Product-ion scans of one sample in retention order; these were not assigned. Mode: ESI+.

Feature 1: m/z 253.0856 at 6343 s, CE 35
mz | abundance
150.9704 | 20
155.1345 | 5
206.9977 | 9
209.1598 | 18
209.9920 | 8
212.0572 | 9
225.1440 | 19
234.8864 | 100
235.8304 | 9

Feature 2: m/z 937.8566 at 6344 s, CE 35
mz | abundance
430.8071 | 49
729.0409 | 33
730.9331 | 64
797.4693 | 100
869.7678 | 49
880.1625 | 77
894.3405 | 50
920.2196 | 28
922.4818 | 49
923.2737 | 66

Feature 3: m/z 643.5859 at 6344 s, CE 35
mz | abundance
569.8649 | 35
598.9462 | 47
599.8748 | 44
607.3093 | 61
614.3415 | 41
624.6113 | 60
625.6134 | 62
626.7723 | 45
628.2967 | 71
634.1488 | 100

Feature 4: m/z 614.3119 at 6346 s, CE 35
mz | abundance
523.7652 | 53
542.7730 | 23
569.7045 | 100
570.9469 | 49
574.9863 | 22
586.6567 | 26
594.5675 | 30
595.8301 | 57
596.6741 | 65
605.5674 | 31

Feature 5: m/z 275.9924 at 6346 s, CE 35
mz | abundance
169.9800 | 48
173.9946 | 79
197.8917 | 29
199.9527 | 47
210.0411 | 34
216.0192 | 30
217.9847 | 12
227.9081 | 100
239.8856 | 12
257.9255 | 75

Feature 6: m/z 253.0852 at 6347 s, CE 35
mz | abundance
151.0629 | 46
209.1481 | 33
217.1247 | 7
221.1364 | 7
225.1884 | 30
226.1006 | 6
234.9062 | 100
236.0279 | 14
238.0470 | 6
239.0732 | 8

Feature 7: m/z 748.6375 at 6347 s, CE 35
mz | abundance
672.7413 | 61
674.5313 | 70
685.5256 | 26
693.0942 | 48
702.8831 | 74
720.6215 | 70
721.6719 | 24
732.2747 | 20
733.3369 | 100
734.5270 | 20

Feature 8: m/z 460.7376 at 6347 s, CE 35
mz | abundance
207.0135 | 18
398.8746 | 16
411.7163 | 15
416.0931 | 19
416.7947 | 16
419.8748 | 17
437.3459 | 20
441.6534 | 17
442.9125 | 74
451.2862 | 100

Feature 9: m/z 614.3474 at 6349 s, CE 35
mz | abundance
523.7779 | 100
541.5804 | 40
563.2198 | 48
572.8456 | 44
577.7421 | 55
584.8492 | 55
592.7084 | 41
595.7736 | 73
598.8890 | 42
605.4875 | 56

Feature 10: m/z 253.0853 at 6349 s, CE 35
mz | abundance
128.9818 | 8
151.0600 | 32
206.9028 | 18
209.0360 | 29
210.1026 | 10
224.0946 | 8
225.1465 | 26
234.9117 | 100
235.8226 | 17
243.9526 | 12

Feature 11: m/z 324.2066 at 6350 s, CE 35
mz | abundance
212.0486 | 5
268.2385 | 100
297.1464 | 5
305.8557 | 22
306.9297 | 23
309.1237 | 4
315.3420 | 9

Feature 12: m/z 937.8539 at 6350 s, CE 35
mz | abundance
339.3011 | 20
417.4918 | 96
865.4534 | 100
875.8338 | 19
893.4892 | 40
894.8105 | 36
919.3997 | 89

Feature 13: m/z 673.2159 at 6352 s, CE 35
mz | abundance
429.0856 | 29
586.6836 | 31
628.3305 | 37
646.3437 | 24
648.7558 | 27
654.6617 | 100
655.3700 | 33
657.9969 | 33
660.7227 | 35
667.4260 | 19

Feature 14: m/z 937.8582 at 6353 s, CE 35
mz | abundance
345.3141 | 71
417.1881 | 26
810.1707 | 22
850.1059 | 88
862.6644 | 75
876.8420 | 81
894.2594 | 33
896.4619 | 41
923.6412 | 100

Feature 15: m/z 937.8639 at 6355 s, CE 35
mz | abundance
416.8286 | 17
449.5054 | 16
862.4509 | 15
892.8139 | 21
895.3877 | 82
916.2036 | 100
920.6860 | 25
925.7939 | 84

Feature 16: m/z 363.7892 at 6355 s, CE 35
mz | abundance
273.8772 | 9
318.8295 | 100
319.9410 | 85
335.3315 | 6
344.0473 | 6
345.2778 | 13
345.9131 | 38
347.0123 | 15
349.0969 | 8
354.6718 | 11

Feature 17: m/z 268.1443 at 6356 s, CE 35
mz | abundance
130.0832 | 41
212.1857 | 100
247.0648 | 34
250.0946 | 16

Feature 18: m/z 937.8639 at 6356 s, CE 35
mz | abundance
435.3480 | 45
734.9666 | 47
763.7269 | 98
847.4627 | 43
849.6575 | 45
861.8172 | 100
871.9014 | 52
899.3519 | 87
901.5813 | 93
914.8325 | 44

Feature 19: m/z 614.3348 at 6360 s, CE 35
mz | abundance
533.7363 | 36
543.9429 | 15
550.7257 | 51
566.4216 | 94
567.7214 | 20
570.9989 | 48
587.0577 | 100
587.8721 | 24
599.9774 | 77
604.4785 | 30

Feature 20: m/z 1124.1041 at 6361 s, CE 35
mz | abundance
892.6455 | 74
991.3838 | 100

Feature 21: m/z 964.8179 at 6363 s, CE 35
mz | abundance
774.4594 | 96
872.9461 | 54
921.9722 | 100
949.4127 | 79

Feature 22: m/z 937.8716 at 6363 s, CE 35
mz | abundance
291.2115 | 28
874.9082 | 16
909.5416 | 76
912.5344 | 59
920.3919 | 19
930.2393 | 100

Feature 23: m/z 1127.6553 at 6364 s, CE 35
mz | abundance
1053.4563 | 100

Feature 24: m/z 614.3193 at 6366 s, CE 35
mz | abundance
523.8892 | 52
567.9276 | 59
571.1675 | 29
576.9861 | 100
580.6807 | 61
584.0007 | 60
584.6849 | 59
595.7280 | 40
596.6454 | 80
598.9462 | 42

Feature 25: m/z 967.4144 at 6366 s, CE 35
mz | abundance
698.4997 | 67
877.7007 | 41
913.4060 | 23
943.9432 | 16
952.3418 | 100

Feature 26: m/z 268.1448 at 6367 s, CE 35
mz | abundance
212.0521 | 100
249.8892 | 37
250.9191 | 5
251.9514 | 8

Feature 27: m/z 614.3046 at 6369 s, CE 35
mz | abundance
510.2492 | 67
539.9797 | 36
542.7537 | 63
577.7952 | 46
581.8277 | 35
594.9744 | 66
596.1348 | 100
598.8990 | 53
599.8661 | 44
604.7717 | 98

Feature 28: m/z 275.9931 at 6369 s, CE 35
mz | abundance
169.9568 | 58
174.0424 | 100
198.0101 | 35
200.0179 | 15
209.9901 | 36
215.9547 | 31
227.9197 | 66
231.8695 | 13
248.0913 | 14
257.8599 | 66

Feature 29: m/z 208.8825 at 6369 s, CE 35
mz | abundance
176.8853 | 5
181.0353 | 9
190.9236 | 100
192.0249 | 7
192.9967 | 17

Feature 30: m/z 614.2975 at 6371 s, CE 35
mz | abundance
521.9617 | 41
523.9138 | 48
551.9391 | 35
570.0735 | 50
584.0078 | 32
591.4048 | 56
595.5142 | 100
597.0785 | 79
598.8049 | 43
599.5193 | 82

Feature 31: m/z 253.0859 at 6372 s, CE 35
mz | abundance
151.0305 | 41
209.0502 | 28
223.8588 | 13
224.9184 | 63
233.2001 | 10
234.2180 | 8
234.8671 | 100
236.0169 | 36
244.1038 | 12
253.0845 | 23

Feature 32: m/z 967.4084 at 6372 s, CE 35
mz | abundance
931.2720 | 14
944.8552 | 100
949.6364 | 17

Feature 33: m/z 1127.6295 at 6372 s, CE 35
mz | abundance
1077.2186 | 100

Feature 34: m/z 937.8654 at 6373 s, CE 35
mz | abundance
429.1403 | 34
788.1508 | 100
857.4965 | 61
906.7436 | 84
912.4542 | 29
919.2307 | 60
921.7699 | 83

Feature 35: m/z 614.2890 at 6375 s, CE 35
mz | abundance
395.1386 | 26
544.1002 | 24
552.8951 | 22
557.7794 | 38
569.7280 | 40
584.2327 | 37
590.9411 | 50
595.9096 | 100
600.7681 | 62
605.5853 | 77

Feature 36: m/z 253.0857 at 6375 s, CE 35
mz | abundance
106.0049 | 10
130.9754 | 6
151.0102 | 35
172.9253 | 7
197.0995 | 18
209.1115 | 12
225.1250 | 43
226.0046 | 9
234.8543 | 100
250.9816 | 6

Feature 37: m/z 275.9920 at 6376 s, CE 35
mz | abundance
169.9650 | 29
174.0033 | 86
182.0249 | 21
198.0553 | 46
199.9733 | 35
209.9693 | 27
228.0091 | 97
231.8864 | 15
258.0535 | 100
266.7923 | 18

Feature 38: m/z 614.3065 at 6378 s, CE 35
mz | abundance
507.8915 | 31
541.8804 | 58
554.0516 | 58
578.3818 | 49
583.8323 | 46
588.5541 | 77
592.0601 | 32
595.6248 | 100
599.3990 | 42
605.6234 | 67

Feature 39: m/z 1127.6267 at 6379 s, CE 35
mz | abundance
1073.6377 | 33
1083.1151 | 100

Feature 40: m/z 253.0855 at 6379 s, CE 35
mz | abundance
145.1569 | 6
150.9181 | 21
209.2647 | 17
217.1727 | 16
223.1515 | 11
225.0404 | 52
234.8348 | 100
235.8655 | 12
238.1927 | 8
244.0257 | 21

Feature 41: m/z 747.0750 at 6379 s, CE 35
mz | abundance
629.0846 | 17
658.8012 | 91
674.3299 | 46
701.8957 | 13
728.6435 | 100
729.8671 | 16
731.8183 | 48

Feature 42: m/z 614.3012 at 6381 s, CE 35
mz | abundance
524.8250 | 51
542.4252 | 41
550.7941 | 28
552.0388 | 34
555.2769 | 32
561.8983 | 33
570.8039 | 58
572.6367 | 100
595.6540 | 87
605.2278 | 36

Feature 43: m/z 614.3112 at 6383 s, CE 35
mz | abundance
522.1142 | 56
523.8812 | 52
542.7412 | 30
555.9396 | 12
567.2408 | 19
575.3046 | 75
583.8018 | 100
589.9472 | 37
593.6398 | 69
599.8864 | 25

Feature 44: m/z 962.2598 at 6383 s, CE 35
mz | abundance
816.8336 | 24
898.7411 | 18
938.1450 | 100

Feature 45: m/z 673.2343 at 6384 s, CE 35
mz | abundance
584.9213 | 27
592.6243 | 100
598.8741 | 43
623.7904 | 39
645.4921 | 17
646.3219 | 87
654.7676 | 72
655.7408 | 61
663.6592 | 50

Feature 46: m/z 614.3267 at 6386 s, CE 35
mz | abundance
492.3171 | 67
508.1708 | 26
539.5120 | 60
551.9897 | 56
554.3069 | 92
566.8475 | 55
585.6008 | 100
595.9106 | 80
596.6196 | 30
607.4693 | 30

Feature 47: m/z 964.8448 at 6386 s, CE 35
mz | abundance
930.1912 | 49
935.9232 | 100

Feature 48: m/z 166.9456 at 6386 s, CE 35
mz | abundance
139.0103 | 4
148.8579 | 100
150.8807 | 13

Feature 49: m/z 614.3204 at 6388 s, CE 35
mz | abundance
419.7581 | 17
539.7170 | 20
540.8129 | 77
541.8454 | 41
555.9532 | 27
559.7463 | 41
561.4792 | 100
595.4708 | 53
596.9113 | 71
601.9262 | 59

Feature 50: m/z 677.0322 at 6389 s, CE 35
mz | abundance
560.9412 | 31
571.4453 | 66
588.2806 | 15
605.0724 | 100
614.7064 | 31
616.9106 | 40
633.7706 | 15
647.4160 | 64
648.8456 | 36
657.3881 | 97

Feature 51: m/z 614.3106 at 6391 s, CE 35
mz | abundance
522.4745 | 32
523.7807 | 87
533.7248 | 19
568.7681 | 66
569.9343 | 24
591.0031 | 45
593.4202 | 100
595.7009 | 91
596.3151 | 29

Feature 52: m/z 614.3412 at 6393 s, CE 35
mz | abundance
487.7973 | 40
543.0289 | 51
551.7412 | 31
556.6794 | 37
566.1137 | 86
571.9837 | 89
585.8686 | 39
586.8939 | 54
595.7698 | 93
598.7599 | 100

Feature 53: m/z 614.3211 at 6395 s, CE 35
mz | abundance
468.2761 | 40
496.4804 | 44
522.7088 | 36
523.8882 | 100
539.9159 | 66
548.5272 | 90
553.8156 | 42
569.8289 | 92
585.5538 | 44
600.3199 | 36

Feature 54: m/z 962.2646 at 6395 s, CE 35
mz | abundance
934.2210 | 100

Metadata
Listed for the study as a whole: Petroselinum crispum, blank sample
Instrument: LTQ-FT (Thermo Fisher Scientific)
Run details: cultivar: Paramount; tissue: root; organism: Petroselinum crispum; treatment: cultivation shelf grown, 15N labeled
Title: LC-MS analysis of parsley
